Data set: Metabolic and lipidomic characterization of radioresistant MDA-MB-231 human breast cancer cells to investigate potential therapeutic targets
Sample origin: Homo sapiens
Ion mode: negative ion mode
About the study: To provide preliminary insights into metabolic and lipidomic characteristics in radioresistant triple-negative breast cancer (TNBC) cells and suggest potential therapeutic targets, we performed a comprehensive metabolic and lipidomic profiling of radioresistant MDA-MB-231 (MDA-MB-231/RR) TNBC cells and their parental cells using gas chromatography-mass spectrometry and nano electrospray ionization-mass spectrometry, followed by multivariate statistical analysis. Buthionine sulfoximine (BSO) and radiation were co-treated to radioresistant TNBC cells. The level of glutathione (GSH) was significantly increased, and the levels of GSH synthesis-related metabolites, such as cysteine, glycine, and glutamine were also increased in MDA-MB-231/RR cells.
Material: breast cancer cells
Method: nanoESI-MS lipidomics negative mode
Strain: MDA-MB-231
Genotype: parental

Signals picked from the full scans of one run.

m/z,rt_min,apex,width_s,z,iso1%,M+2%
611.9,0.37,4.3e3,5,-,-,-
810.2,0.37,2.8e3,13,-,-,-
581.2,0.37,2.6e3,2,-,-,-
639.3,0.37,2.3e3,7,-,-,-
599.7,0.37,2.3e3,8,-,-,-
579.2,0.37,2.7e3,8,-,-,-
590.6,0.37,2.7e3,2,-,-,-
606.4,0.37,2.4e3,4,-,-,-
640.0,0.37,2.4e3,11,-,-,-
556.3,0.37,3.0e3,2,-,-,-
615.6,0.37,2.8e3,1,-,-,-
805.5,0.37,2.7e3,5,-,-,-
1062.4,0.37,2.5e3,3,-,-,-
1067.3,0.37,2.3e3,9,-,-,-
1040.6,0.37,2.2e3,1,-,-,-
830.8,0.37,2.2e3,2,-,-,-
1014.5,0.37,2.1e3,8,-,-,-
773.7,0.37,2.0e3,7,-,-,-
732.3,0.37,1.9e3,4,1,74,-
587.8,0.37,3.8e3,3,-,-,-
567.3,0.37,3.7e3,1,-,-,-
613.9,0.37,3.4e3,4,-,-,-
835.2,0.37,3.2e3,4,-,-,-
864.5,0.37,2.8e3,3,-,-,-
889.5,0.37,2.5e3,4,-,-,-
641.3,0.37,2.3e3,8,-,-,-
622.1,0.37,2.1e3,12,-,-,-
483.4,0.37,1.9e3,1,-,-,-
596.4,0.37,4.5e3,5,-,-,-
550.1,0.37,3.4e3,7,-,-,-
588.8,0.37,3.2e3,5,-,-,-
558.1,0.37,3.2e3,3,-,-,-
622.3,0.37,2.3e3,10,-,-,-
1040.1,0.37,2.3e3,3,-,-,-
748.2,0.37,2.2e3,1,-,-,-
776.6,0.37,2.2e3,6,-,-,-
625.9,0.37,2.1e3,4,-,-,-
612.2,0.38,5.0e3,7,-,-,-
774.5,0.38,2.7e3,5,-,-,-
804.7,0.38,2.3e3,6,-,-,-
766.6,0.38,2.0e3,10,-,-,-
511.2,0.38,5.0e3,6,-,-,-
595.4,0.38,4.7e3,2,-,-,-
784.3,0.38,3.2e3,16,-,-,-
806.7,0.38,3.0e3,6,-,-,-
617.0,0.38,3.0e3,7,-,-,-
587.5,0.38,5.2e3,1,-,-,-
556.6,0.38,3.7e3,2,-,-,-
818.3,0.38,3.5e3,7,-,-,-
577.2,0.38,3.2e3,16,-,-,-
581.0,0.38,2.5e3,5,-,-,-
626.2,0.38,2.3e3,7,-,-,-
750.6,0.38,2.3e3,10,-,-,-
621.5,0.38,2.0e3,6,-,-,-
807.6,0.38,5.1e3,9,-,-,-
557.0,0.38,4.6e3,6,-,-,-
588.9,0.38,3.8e3,8,-,-,-
784.0,0.38,3.3e3,11,-,-,-
630.9,0.38,2.7e3,4,-,-,-
838.7,0.38,2.4e3,5,-,-,-
626.6,0.38,1.9e3,3,-,-,-
718.6,0.39,3.7e3,6,-,-,-
784.7,0.39,3.6e3,3,-,-,-
758.0,0.39,3.4e3,3,-,-,-
789.8,0.39,3.3e3,1,-,-,-
551.9,0.39,3.0e3,1,-,-,-
630.9,0.39,2.5e3,5,-,-,-
833.8,0.39,2.4e3,7,-,-,-
791.5,0.39,1.9e3,6,-,-,-
764.5,0.39,1.9e3,5,-,-,-
606.5,0.39,3.2e3,8,-,-,-
810.2,0.39,3.2e3,11,-,-,-
831.6,0.39,2.7e3,12,-,-,-
507.1,0.39,2.6e3,4,-,-,-
1040.5,0.39,2.5e3,9,-,-,-
1040.8,0.39,2.4e3,3,-,-,-
512.2,0.39,2.4e3,5,-,-,-
837.5,0.39,2.4e3,8,1,81,-
791.4,0.39,2.2e3,8,-,-,-
630.1,0.39,2.0e3,8,-,-,-
766.7,0.39,1.9e3,6,-,-,-
538.2,0.39,4.9e3,13,-,-,-
588.0,0.39,4.5e3,16,-,-,-
748.7,0.39,4.5e3,7,-,-,-
557.1,0.39,4.3e3,6,-,-,-
618.2,0.39,2.9e3,5,-,-,-
1067.3,0.39,2.8e3,1,-,-,-
611.2,0.39,5.2e3,4,-,-,-
595.2,0.39,4.9e3,7,-,-,-
761.3,0.39,4.6e3,11,-,-,-
576.1,0.39,3.6e3,9,-,-,-
550.4,0.39,3.0e3,3,-,-,-
809.7,0.39,3.0e3,6,-,-,-
837.6,0.39,2.7e3,3,-,-,-
836.8,0.39,2.5e3,2,-,-,-
863.6,0.39,5.0e3,7,-,-,-
787.9,0.39,4.9e3,1,-,-,-
759.3,0.39,3.6e3,5,-,-,-
597.4,0.39,3.4e3,9,-,-,-
510.4,0.39,2.5e3,6,-,-,-
634.5,0.39,2.5e3,17,-,-,-
620.1,0.39,2.4e3,5,-,-,-
862.6,0.39,2.3e3,5,-,-,-
482.9,0.39,2.0e3,5,-,-,-
619.1,0.39,2.0e3,5,-,-,-
1086.6,0.39,1.9e3,3,-,-,-
617.2,0.40,2.8e3,15,-,-,-
844.5,0.40,1.9e3,7,-,-,-
593.5,0.40,3.5e3,3,-,-,-
889.7,0.40,3.3e3,9,-,-,-
591.0,0.40,3.2e3,4,-,-,-
833.4,0.40,3.0e3,6,-,-,-
746.6,0.40,2.3e3,5,-,-,-
608.3,0.40,4.8e3,7,-,-,-
590.0,0.40,4.5e3,3,-,-,-
588.3,0.40,4.3e3,9,-,-,-
749.7,0.40,2.6e3,7,-,-,-
640.0,0.40,2.4e3,10,-,-,-
1066.2,0.40,2.4e3,17,-,-,-
792.5,0.40,2.1e3,6,-,-,-
818.1,0.40,2.0e3,1,-,-,-
570.3,0.40,1.9e3,8,-,-,-
616.1,0.40,5.1e3,4,1,47,-
761.3,0.40,5.0e3,10,-,-,-
576.2,0.40,4.0e3,7,-,-,-
758.4,0.40,3.1e3,1,-,-,-
775.7,0.40,2.8e3,3,-,-,-
631.2,0.40,2.2e3,5,-,-,-
568.3,0.40,5.1e3,7,-,-,-
835.7,0.40,4.8e3,2,-,-,-
719.6,0.40,2.8e3,6,-,-,-
592.8,0.40,2.3e3,4,-,-,-
859.7,0.40,2.1e3,4,-,-,-
636.5,0.40,2.1e3,4,-,-,-
777.5,0.40,2.0e3,7,1,51,-
789.4,0.41,4.8e3,9,-,-,-
511.3,0.41,4.5e3,3,-,-,-
567.2,0.41,4.4e3,8,-,-,-
550.1,0.41,4.0e3,7,-,-,-
511.7,0.41,2.5e3,1,-,-,-
615.1,0.41,2.4e3,6,-,-,-
721.6,0.41,2.2e3,3,-,-,-
548.5,0.41,2.1e3,2,-,-,-
911.7,0.41,2.0e3,1,-,-,-
1062.7,0.41,1.9e3,12,-,-,-
623.7,0.41,1.9e3,10,-,-,-
595.8,0.41,2.9e3,3,-,-,-
615.5,0.41,2.7e3,3,-,-,-
1038.6,0.41,2.4e3,10,-,-,-
556.2,0.41,2.3e3,8,-,-,-
539.8,0.41,2.1e3,2,-,-,-
634.4,0.41,2.0e3,1,-,-,-
836.6,0.41,3.4e3,5,-,-,-
591.1,0.41,3.1e3,5,-,-,-
533.2,0.41,2.6e3,4,-,-,-
844.6,0.41,2.4e3,1,1,59,-
642.1,0.41,2.3e3,13,-,-,-
1037.6,0.41,2.2e3,4,-,-,-
636.1,0.41,1.9e3,8,-,-,-
601.0,0.41,2.1e3,5,-,-,-
580.2,0.42,3.9e3,3,-,-,-
808.4,0.42,3.8e3,2,-,-,-
631.4,0.42,2.4e3,1,-,-,-
582.8,0.42,5.2e3,6,-,-,-
611.4,0.42,4.6e3,2,-,-,-
590.1,0.42,4.6e3,18,-,-,-
593.0,0.42,2.7e3,1,-,-,-
790.7,0.42,2.3e3,3,-,-,-
883.5,0.42,2.3e3,5,-,-,-
1088.8,0.42,2.3e3,2,-,-,-
635.0,0.42,2.2e3,9,-,-,-
649.2,0.42,2.1e3,5,-,-,-
509.1,0.42,5.1e3,8,-,-,-
819.3,0.42,3.0e3,3,-,-,-
812.3,0.42,2.0e3,7,-,-,-
558.3,0.42,4.6e3,6,-,-,-
775.7,0.42,2.6e3,1,-,-,-
632.4,0.42,2.4e3,1,-,-,-
811.3,0.42,1.9e3,9,-,-,-
612.7,0.42,4.1e3,7,-,-,-
577.2,0.42,3.2e3,11,-,-,-
549.1,0.42,2.8e3,9,-,-,-
888.6,0.43,3.8e3,7,-,-,-
626.1,0.43,2.4e3,6,-,-,-
620.2,0.43,2.0e3,9,-,-,-
835.6,0.43,4.5e3,8,-,-,-
758.3,0.43,4.1e3,9,-,-,-
567.9,0.43,3.9e3,2,-,-,-
837.6,0.43,2.1e3,5,-,-,-
534.3,0.43,3.9e3,3,-,-,-
551.2,0.43,3.7e3,10,-,-,-
632.6,0.43,3.0e3,17,-,-,-
642.2,0.43,2.5e3,8,-,-,-
883.5,0.43,2.3e3,3,-,-,-
630.4,0.43,2.2e3,14,-,-,-
637.1,0.43,2.0e3,4,-,-,-
1063.5,0.43,2.6e3,2,-,-,-
1041.8,0.43,2.4e3,4,-,-,-
549.7,0.43,2.1e3,1,-,-,-
599.9,0.43,2.0e3,1,-,-,-
